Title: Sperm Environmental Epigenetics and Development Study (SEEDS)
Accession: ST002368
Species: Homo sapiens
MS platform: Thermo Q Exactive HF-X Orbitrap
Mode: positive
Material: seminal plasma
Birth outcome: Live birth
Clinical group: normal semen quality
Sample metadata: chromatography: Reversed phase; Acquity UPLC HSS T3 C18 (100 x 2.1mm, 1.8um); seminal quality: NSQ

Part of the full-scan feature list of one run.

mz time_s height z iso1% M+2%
138.0550 107 2.3e6 - - -
242.1579 107 1.2e6 - - -
332.1214 107 1.1e6 - - -
182.0812 108 2.7e7 - - -
235.0607 108 2.2e7 1 7 -
132.1106 108 1.2e7 - - -
86.1009 108 4.1e6 - - -
322.0767 108 3.0e6 - - -
86.0930 108 2.3e6 - - -
234.1084 108 2.2e6 - - -
453.1716 108 1.2e6 - - -
420.1671 108 1.2e6 - - -
98.9842 110 4.1e6 - - -
243.5789 110 3.9e6 - - -
116.9860 110 2.9e6 - - -
377.9261 111 1.5e7 - - -
378.1769 111 1.0e7 - - -
154.0475 111 9.0e6 - - -
118.1227 111 8.3e6 - - -
331.1609 111 5.3e6 - - -
132.0661 111 5.1e6 - - -
359.1558 111 4.7e6 1 15 -
503.9006 111 3.3e6 - - -
87.0441 111 3.1e6 - - -
473.7147 111 1.7e6 - - -
148.9758 111 1.7e6 - - -
339.6504 111 1.5e6 - - -
263.1962 114 2.4e7 1 12 -
244.0790 114 1.4e7 1 9 -
432.2378 114 4.1e6 - - -
317.1155 114 4.0e6 - - -
132.4839 114 3.8e6 - - -
204.0630 114 3.1e6 - - -
216.0542 114 3.0e6 - - -
75.0315 114 2.8e6 - - -
73.0284 114 2.3e6 - - -
301.1431 114 2.0e6 - - -
131.7214 115 3.7e6 - - -
285.1781 115 3.0e6 - - -
339.0975 115 1.7e6 - - -
